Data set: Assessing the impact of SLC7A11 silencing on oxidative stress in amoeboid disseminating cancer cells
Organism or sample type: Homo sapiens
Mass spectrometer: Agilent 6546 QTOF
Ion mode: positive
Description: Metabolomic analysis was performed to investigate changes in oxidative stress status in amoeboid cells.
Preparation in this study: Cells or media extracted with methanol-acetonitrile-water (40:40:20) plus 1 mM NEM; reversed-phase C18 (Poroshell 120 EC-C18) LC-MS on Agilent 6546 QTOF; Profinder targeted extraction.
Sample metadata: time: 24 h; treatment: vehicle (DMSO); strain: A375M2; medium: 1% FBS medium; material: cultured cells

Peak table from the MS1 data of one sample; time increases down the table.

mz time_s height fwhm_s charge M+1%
170.032 208 1.4e4 5 - -
730.233 209 5.0e3 6 1 34
357.247 210 1.3e4 6 1 22
350.251 210 7.5e3 5 - -
335.093 211 3.2e4 5 1 17
493.979 211 1.5e4 4 - -
568.181 211 1.2e4 5 - -
368.021 212 2.6e4 5 1 12
471.998 212 2.5e4 5 - -
155.117 212 1.7e4 8 - -
141.065 212 1.4e4 4 - -
200.931 212 9.9e3 6 - -
134.032 212 7.1e3 3 - -
487.970 212 5.8e3 6 - -
328.233 212 5.4e3 4 - -
314.963 212 5.4e3 5 - -
542.065 213 3.4e4 5 1 20
126.054 213 3.2e4 6 - -
100.111 213 2.1e4 4 - -
110.059 213 2.0e4 7 - -
211.143 213 1.7e4 5 1 18
465.981 213 1.3e4 5 - -
524.055 213 1.2e4 5 - -
119.034 213 1.1e4 5 - -
324.057 213 1.1e4 5 - -
169.132 213 1.1e4 7 - -
410.274 213 1.1e4 6 1 28
766.036 213 1.0e4 6 1 39
702.063 213 8.7e3 5 - -
286.174 213 8.1e3 4 - -
370.280 213 8.1e3 5 - -
602.002 213 6.7e3 6 - -
466.011 213 6.6e3 5 - -
152.056 213 6.5e3 5 - -
167.092 213 6.3e3 3 - -
170.117 213 6.1e3 5 - -
102.054 213 5.8e3 5 - -
330.058 213 5.8e3 5 - -
110.070 213 5.5e3 8 - -
228.169 213 5.5e3 4 - -
150.076 213 5.4e3 4 - -
784.067 213 5.1e3 4 - -
160.132 214 3.2e4 5 - -
428.284 214 2.5e4 5 1 21
281.123 214 2.4e4 5 1 15
130.085 214 1.6e4 4 - -
418.240 214 1.2e4 6 1 28
828.034 214 1.1e4 6 1 29
371.227 214 9.9e3 5 - -
141.138 214 9.7e3 6 - -
100.075 214 8.7e3 6 - -
806.051 214 8.7e3 6 1 36
702.071 214 8.1e3 6 - -
171.148 214 7.8e3 5 - -
113.070 214 7.5e3 5 - -
370.051 214 7.4e3 7 - -
101.059 214 7.3e3 4 - -
568.018 214 7.3e3 5 - -
361.182 214 7.0e3 5 - -
608.011 214 6.9e3 6 - -
199.107 214 6.3e3 5 - -
127.122 214 6.2e3 4 - -
311.242 214 6.1e3 6 - -
580.013 214 5.9e3 5 - -
823.993 214 5.7e3 6 - -
612.258 214 5.6e3 4 - -
659.113 214 5.4e3 5 - -
643.987 214 5.3e3 5 - -
214.154 215 3.4e4 5 1 10
294.141 215 3.2e4 6 1 14
235.118 215 1.9e4 5 - -
150.054 215 1.6e4 5 - -
115.122 215 1.5e4 6 - -
250.092 215 1.4e4 7 - -
293.193 215 1.1e4 5 - -
297.227 215 1.1e4 5 - -
266.185 215 1.1e4 5 - -
181.096 215 1.1e4 5 - -
298.095 215 1.0e4 4 - -
249.084 215 9.7e3 5 - -
226.154 215 9.6e3 5 - -
475.297 215 9.2e3 5 1 38
494.294 215 8.8e3 5 1 46
255.132 215 8.2e3 6 - -
323.242 215 8.2e3 6 - -
158.117 215 6.5e3 8 - -
110.096 215 5.5e3 5 - -
129.077 215 5.1e3 4 - -
316.123 216 3.4e4 5 1 12
314.206 216 3.1e4 7 1 19
229.153 216 9.6e3 5 - -
123.116 216 7.1e3 6 - -
122.059 216 6.0e3 9 - -
137.046 216 5.9e3 8 - -
330.201 217 6.1e3 8 - -
164.929 218 2.9e4 17 - -
241.153 218 2.7e4 8 1 20
339.201 218 2.4e4 7 1 20
200.974 218 2.1e4 9 - -
170.080 218 2.0e4 7 1 16
106.064 218 1.8e4 6 - -
123.067 218 8.5e3 7 - -
353.216 218 5.6e3 9 - -
107.072 218 5.5e3 5 - -
178.991 218 5.5e3 8 - -
342.914 218 5.3e3 8 - -
214.944 219 1.6e4 15 - -
485.356 219 1.4e4 8 1 38
378.957 219 6.2e3 6 - -
105.044 219 5.9e3 6 - -
230.957 219 5.3e3 17 - -
152.944 220 2.9e4 15 - -
162.973 220 1.5e4 9 - -
154.941 220 1.1e4 15 - -
320.931 220 6.0e3 8 - -
344.129 220 5.3e3 9 - -
158.153 221 2.1e4 7 1 13
241.117 221 1.9e4 7 1 11
130.097 221 1.0e4 8 - -
322.147 221 9.7e3 9 1 21
198.966 221 6.1e3 18 1 21
283.138 221 5.6e3 8 - -
121.943 222 8.9e3 20 - -
242.915 222 7.8e3 29 - -
130.049 222 5.7e3 13 - -
162.049 227 9.5e3 19 - -
212.973 228 1.1e4 14 1 10
341.109 228 7.5e3 9 1 15
195.002 228 6.4e3 10 - -
379.056 229 7.5e3 11 - -
190.992 229 5.0e3 11 - -
136.966 231 2.2e4 21 1 15
214.980 231 1.5e4 20 1 17
206.956 231 5.4e3 16 - -
120.953 231 5.4e3 22 - -
102.942 232 6.7e3 29 - -
220.934 235 5.9e3 35 - -
136.930 237 3.0e4 30 - -
158.960 237 8.6e3 37 - -
242.000 238 1.3e4 19 - -
236.899 241 9.8e3 17 - -
246.933 241 6.2e3 16 - -
196.906 242 1.4e4 17 - -
200.928 242 5.4e3 24 - -
214.917 244 1.7e4 21 - -
102.925 244 5.6e3 18 - -
328.269 246 2.9e4 6 1 23
271.211 246 2.0e4 13 1 16
129.138 246 1.5e4 6 - -
252.143 246 6.5e3 8 - -
214.154 247 2.0e4 4 - -
134.978 247 1.7e4 5 - -
220.018 247 1.6e4 5 - -
292.956 247 1.3e4 4 - -
176.946 247 1.3e4 4 - -
139.023 247 1.3e4 4 - -
115.122 247 1.2e4 5 - -
170.011 247 1.2e4 6 - -
182.963 247 1.0e4 5 - -
109.991 247 9.8e3 17 - -
188.988 247 9.0e3 5 - -
138.973 247 8.5e3 3 - -
116.967 247 8.3e3 5 - -
351.993 247 8.3e3 4 - -
132.957 247 7.0e3 4 - -
128.985 247 6.8e3 7 - -
160.981 247 6.6e3 4 - -
173.011 247 6.1e3 4 - -
401.045 247 5.5e3 5 - -
389.964 247 5.1e3 4 - -
204.122 248 3.4e4 6 - -
236.997 248 2.5e4 5 - -
385.073 248 2.3e4 5 1 16
232.978 248 1.9e4 5 - -
106.064 248 1.9e4 5 - -
102.091 248 1.4e4 7 - -
330.011 248 1.4e4 6 - -
314.206 248 1.2e4 6 - -
258.979 248 1.1e4 5 - -
138.065 248 1.0e4 6 - -
427.007 248 9.7e3 7 - -
389.048 248 9.4e3 6 - -
368.971 248 8.4e3 5 - -
379.056 248 8.3e3 6 - -
123.067 248 8.2e3 5 - -
424.099 248 7.8e3 6 - -
192.997 248 7.8e3 5 - -
486.044 248 6.8e3 5 - -
330.925 248 6.8e3 5 - -
406.943 248 6.3e3 8 - -
110.070 248 6.2e3 6 - -
167.018 248 5.6e3 4 - -
428.009 248 5.6e3 7 - -
144.101 248 5.5e3 6 - -
322.147 248 5.1e3 12 - -
137.046 248 5.1e3 4 - -
123.055 249 3.3e4 6 - -
405.025 249 2.3e4 7 - -
464.062 249 1.8e4 6 - -
406.027 249 1.5e4 5 1 41
